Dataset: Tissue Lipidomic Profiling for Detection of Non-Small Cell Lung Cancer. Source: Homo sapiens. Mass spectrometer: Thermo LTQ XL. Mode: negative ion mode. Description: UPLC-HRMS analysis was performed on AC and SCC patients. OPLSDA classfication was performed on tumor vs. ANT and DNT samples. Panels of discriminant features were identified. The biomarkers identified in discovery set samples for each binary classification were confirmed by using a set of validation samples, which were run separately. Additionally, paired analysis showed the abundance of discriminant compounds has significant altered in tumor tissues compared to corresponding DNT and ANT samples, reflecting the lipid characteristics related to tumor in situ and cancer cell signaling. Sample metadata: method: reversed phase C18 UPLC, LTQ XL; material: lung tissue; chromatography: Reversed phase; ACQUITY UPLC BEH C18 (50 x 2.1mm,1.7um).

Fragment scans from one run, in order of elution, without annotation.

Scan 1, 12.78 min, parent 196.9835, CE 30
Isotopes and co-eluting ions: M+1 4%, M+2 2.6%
#ProductMz, intensity (%)
196.9835, 100
130.9913, 39
126.9039, 3
103.9749, 2
112.9842, 2
162.8380, 2
68.9944, 1

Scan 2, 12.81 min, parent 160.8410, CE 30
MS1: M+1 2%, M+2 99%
#ProductMz, intensity (%)
160.8410, 100
73.0279, 1
140.9955, 1
120.9895, 1
65.0132, 1

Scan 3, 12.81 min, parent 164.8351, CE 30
#ProductMz, intensity (%)
164.8351, 100
121.0281, 9
149.0084, 5
147.0442, 3
66.0083, 3
118.9912, 2
116.9939, 2
121.0091, 2

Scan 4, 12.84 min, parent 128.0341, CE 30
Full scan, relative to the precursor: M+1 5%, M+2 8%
#ProductMz, intensity (%)
128.0340, 100
82.0283, 3
85.0280, 2
84.0440, 1
68.9945, 1

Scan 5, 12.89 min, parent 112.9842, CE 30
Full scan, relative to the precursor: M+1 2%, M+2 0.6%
#ProductMz, intensity (%)
68.9943, 100
112.9842, 5

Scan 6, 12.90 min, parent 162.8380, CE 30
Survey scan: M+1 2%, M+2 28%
#ProductMz, intensity (%)
162.8380, 100
118.9912, 31
142.9914, 6
92.9943, 4
65.0130, 4
85.0281, 1
68.9940, 1
101.0232, 1
119.0486, 1

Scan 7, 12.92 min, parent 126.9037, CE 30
#ProductMz, intensity (%)
126.9037, 100
126.8802, 3

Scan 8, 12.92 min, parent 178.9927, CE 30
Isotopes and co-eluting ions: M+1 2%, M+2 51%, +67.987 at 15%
#ProductMz, intensity (%)
130.9913, 100
178.9927, 48
114.9349, 11
57.9743, 10
84.9891, 9
92.9944, 6
150.9977, 3
158.9872, 3
131.9942, 3

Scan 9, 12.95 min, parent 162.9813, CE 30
#ProductMz, intensity (%)
118.9912, 100
142.9915, 20
65.0131, 11
92.9944, 11
162.9816, 5
147.0438, 5
85.0280, 4
66.0082, 4
119.0491, 4
59.0124, 3
101.0228, 3
68.9941, 3

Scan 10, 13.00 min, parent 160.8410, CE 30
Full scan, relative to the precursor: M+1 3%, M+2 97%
#ProductMz, intensity (%)
160.8410, 100
134.0343, 1
133.0393, 1
132.9795, 1

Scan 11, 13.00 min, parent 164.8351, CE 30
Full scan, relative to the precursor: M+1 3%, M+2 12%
#ProductMz, intensity (%)
164.8352, 100
121.0282, 5
149.0085, 4
136.9305, 2
66.0084, 2
147.0442, 1

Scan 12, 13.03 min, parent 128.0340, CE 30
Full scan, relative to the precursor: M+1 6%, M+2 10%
#ProductMz, intensity (%)
128.0340, 100
82.0285, 2
85.0279, 1
84.0439, 1

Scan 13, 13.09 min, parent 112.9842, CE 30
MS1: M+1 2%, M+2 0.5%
#ProductMz, intensity (%)
68.9943, 100
112.9842, 5

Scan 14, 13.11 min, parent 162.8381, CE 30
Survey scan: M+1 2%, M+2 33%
#ProductMz, intensity (%)
162.8380, 100
118.9912, 18
142.9915, 4
65.0130, 2
92.9941, 2
59.0123, 1
85.0278, 1

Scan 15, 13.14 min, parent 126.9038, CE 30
#ProductMz, intensity (%)
126.9038, 100
82.0284, 1

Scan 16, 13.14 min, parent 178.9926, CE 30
#ProductMz, intensity (%)
130.9913, 100
178.9928, 46
114.9350, 14
57.9742, 13
84.9893, 9
92.9941, 5
158.9860, 4

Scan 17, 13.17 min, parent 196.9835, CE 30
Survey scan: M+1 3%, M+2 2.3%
#ProductMz, intensity (%)
196.9834, 100
130.9913, 35
103.9751, 5
112.9844, 3
126.9038, 3
162.8377, 2
68.9942, 1
160.8412, 1
61.9869, 1

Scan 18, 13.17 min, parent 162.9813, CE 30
#ProductMz, intensity (%)
118.9912, 100
142.9916, 22
92.9941, 16
65.0131, 12
147.0441, 6
85.0281, 5
66.0083, 4
162.9817, 4
68.9943, 3
65.9970, 3

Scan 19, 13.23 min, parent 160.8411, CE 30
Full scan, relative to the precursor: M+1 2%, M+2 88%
#ProductMz, intensity (%)
160.8410, 100
65.9971, 1
73.0281, 1

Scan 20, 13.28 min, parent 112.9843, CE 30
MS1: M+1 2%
#ProductMz, intensity (%)
68.9943, 100
112.9842, 4

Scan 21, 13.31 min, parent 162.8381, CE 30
#ProductMz, intensity (%)
162.8380, 100
118.9912, 14
142.9913, 3
92.9943, 2
65.0131, 2
68.9943, 1
85.0280, 1

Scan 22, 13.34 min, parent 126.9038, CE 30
#ProductMz, intensity (%)
126.9037, 100
76.9561, 1

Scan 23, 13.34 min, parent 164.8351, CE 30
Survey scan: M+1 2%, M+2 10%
#ProductMz, intensity (%)
164.8351, 100
121.0281, 3
149.0082, 1
116.9945, 1
157.8622, 1
147.0442, 1
136.9310, 1
159.0489, 1
59.9920, 1

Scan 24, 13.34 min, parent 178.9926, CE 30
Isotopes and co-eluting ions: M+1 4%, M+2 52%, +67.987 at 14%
#ProductMz, intensity (%)
130.9913, 100
178.9929, 46
114.9350, 13
57.9743, 10
84.9893, 9
92.9942, 4
158.9877, 3
131.9944, 2

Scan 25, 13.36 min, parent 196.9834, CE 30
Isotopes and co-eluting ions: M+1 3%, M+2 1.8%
#ProductMz, intensity (%)
196.9834, 100
130.9912, 35
103.9751, 6
112.9842, 3
162.8376, 3
126.9036, 2
61.9869, 1
131.9948, 1
160.8404, 1
176.9952, 1
68.9942, 1

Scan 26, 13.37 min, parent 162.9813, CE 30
#ProductMz, intensity (%)
118.9912, 100
142.9912, 17
92.9942, 14
65.0131, 10
147.0441, 4
162.9820, 4

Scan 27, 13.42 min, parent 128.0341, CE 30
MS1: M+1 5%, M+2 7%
#ProductMz, intensity (%)
128.0341, 100
82.0284, 2
84.0440, 1
85.0279, 1

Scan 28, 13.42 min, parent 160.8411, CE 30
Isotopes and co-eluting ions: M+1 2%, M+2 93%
#ProductMz, intensity (%)
160.8410, 100
160.9097, 1
160.8685, 1

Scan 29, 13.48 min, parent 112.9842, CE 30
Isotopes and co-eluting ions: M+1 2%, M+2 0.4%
#ProductMz, intensity (%)
68.9943, 100
112.9842, 5

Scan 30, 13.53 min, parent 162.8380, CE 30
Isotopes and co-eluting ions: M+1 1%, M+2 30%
#ProductMz, intensity (%)
162.8380, 100
118.9912, 16
142.9914, 4
92.9943, 2
65.0131, 2
68.9943, 1

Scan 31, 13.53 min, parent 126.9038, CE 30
#ProductMz, intensity (%)
126.9037, 100
82.0286, 1

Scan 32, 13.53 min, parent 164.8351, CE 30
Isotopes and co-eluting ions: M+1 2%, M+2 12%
#ProductMz, intensity (%)
164.8351, 100
121.0280, 4
149.0084, 4
116.9943, 2
66.0084, 2
147.0438, 1
136.9311, 1
144.9903, 1
124.1217, 1
51.9621, 1

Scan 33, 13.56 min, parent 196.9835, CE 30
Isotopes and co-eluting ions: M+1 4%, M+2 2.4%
#ProductMz, intensity (%)
196.9834, 100
130.9913, 35
162.8377, 4
103.9750, 3
126.9037, 2
112.9841, 2
160.8413, 1
131.9944, 1
61.9868, 1

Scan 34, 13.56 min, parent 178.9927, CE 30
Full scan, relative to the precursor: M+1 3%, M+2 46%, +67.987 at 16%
#ProductMz, intensity (%)
130.9913, 100
178.9927, 51
57.9743, 13
114.9350, 13
84.9892, 6
92.9943, 5
158.9863, 5

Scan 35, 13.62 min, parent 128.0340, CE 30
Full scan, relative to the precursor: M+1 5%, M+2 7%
#ProductMz, intensity (%)
128.0340, 100
82.0282, 2
85.0279, 1
84.0442, 1
58.9923, 1

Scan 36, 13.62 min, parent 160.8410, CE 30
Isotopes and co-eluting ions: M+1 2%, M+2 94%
#ProductMz, intensity (%)
160.8410, 100
73.0279, 1
65.9973, 1
133.0393, 1

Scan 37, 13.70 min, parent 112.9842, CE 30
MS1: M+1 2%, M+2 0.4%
#ProductMz, intensity (%)
68.9943, 100
112.9841, 5

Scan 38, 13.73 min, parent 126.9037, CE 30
#ProductMz, intensity (%)
126.9037, 100
82.0286, 1
83.0489, 1

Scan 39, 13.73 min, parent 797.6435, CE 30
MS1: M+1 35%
#ProductMz, intensity (%)
281.2484, 100
168.0421, 97
333.2797, 56
78.9574, 44
282.2514, 33
797.6525, 31
334.2838, 25
283.2644, 23
140.0104, 10
284.2672, 9
464.3123, 7
305.2480, 6
349.2725, 6
437.0369, 6
637.2766, 5
196.0378, 5
117.0708, 4

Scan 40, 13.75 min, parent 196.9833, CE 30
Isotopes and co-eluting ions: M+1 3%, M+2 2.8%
#ProductMz, intensity (%)
196.9834, 100
130.9913, 36
126.9038, 2
176.9958, 1

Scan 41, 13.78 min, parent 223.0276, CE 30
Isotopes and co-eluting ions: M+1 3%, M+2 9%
#ProductMz, intensity (%)
223.0278, 100
182.9865, 6
202.9934, 3
116.9945, 2
92.9943, 2
154.9917, 2
74.9891, 2
158.9856, 1
92.9997, 1
59.0123, 1
181.1230, 1
80.9675, 1
116.0232, 1
54.0111, 1

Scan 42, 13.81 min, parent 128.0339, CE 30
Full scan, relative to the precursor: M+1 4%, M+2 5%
#ProductMz, intensity (%)
128.0341, 100
82.0285, 2
85.0282, 1
84.0440, 1

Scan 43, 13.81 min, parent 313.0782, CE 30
#ProductMz, intensity (%)
91.0206, 100
92.9999, 8
74.9893, 4
292.9816, 3
297.0472, 2

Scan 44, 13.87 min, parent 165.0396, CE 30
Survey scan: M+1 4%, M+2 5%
#ProductMz, intensity (%)
149.0083, 100
165.0397, 38
150.0079, 8
93.0000, 5
121.0280, 2
74.9894, 2

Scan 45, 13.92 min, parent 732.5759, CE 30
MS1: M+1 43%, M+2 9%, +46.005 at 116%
#ProductMz, intensity (%)
112.9843, 100
68.9943, 30
281.2481, 7
282.2521, 7
283.2549, 2

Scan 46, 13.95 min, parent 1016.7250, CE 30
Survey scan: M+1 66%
#ProductMz, intensity (%)
89.0229, 100
101.0230, 76
71.0124, 48
119.0336, 40
113.0230, 37
646.6152, 31
179.0551, 21
143.0336, 17
161.0447, 17
131.0340, 11
390.3719, 9
221.0659, 9
85.0279, 7
73.0280, 6
647.6154, 6
365.3424, 5
87.0071, 5
83.0125, 5
72.9915, 5
97.0279, 5
744.2875, 5
149.0443, 4
237.2219, 4
808.6508, 4
99.0073, 3
125.0219, 3
961.7500, 2
95.0124, 2

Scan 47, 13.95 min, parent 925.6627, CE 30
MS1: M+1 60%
#ProductMz, intensity (%)
112.9842, 100
797.6540, 6
168.0419, 5
68.9943, 4
78.9575, 3

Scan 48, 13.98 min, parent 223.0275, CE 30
#ProductMz, intensity (%)
223.0276, 100
182.9869, 12
202.9931, 7
92.9942, 5
116.9944, 5
158.9864, 3
59.0123, 3
154.9911, 2
92.9994, 2
100.8567, 2
74.9893, 1
158.8199, 1
62.9391, 1

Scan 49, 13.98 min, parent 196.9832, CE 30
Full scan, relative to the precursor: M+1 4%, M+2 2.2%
#ProductMz, intensity (%)
196.9834, 100
130.9913, 36
126.9036, 2
131.9947, 1

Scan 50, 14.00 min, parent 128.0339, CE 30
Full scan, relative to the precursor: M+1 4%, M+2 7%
#ProductMz, intensity (%)
128.0340, 100
82.0282, 2
85.0282, 1
84.0440, 1
68.9942, 1

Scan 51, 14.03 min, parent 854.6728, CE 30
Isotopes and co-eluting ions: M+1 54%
#ProductMz, intensity (%)
89.0229, 100
101.0230, 64
119.0336, 57
646.6136, 52
71.0124, 50
113.0231, 34
390.3738, 23
365.3412, 11
168.0425, 10
647.6191, 9
85.0280, 7
616.6018, 7
263.2369, 7
237.2218, 7
406.3685, 6
364.3584, 5
795.6326, 5
347.3301, 4
161.0450, 4
149.0441, 4
598.5917, 4
78.9576, 4
72.9917, 4
628.6012, 3
744.0964, 3
179.0556, 3
73.0281, 3
614.5931, 3
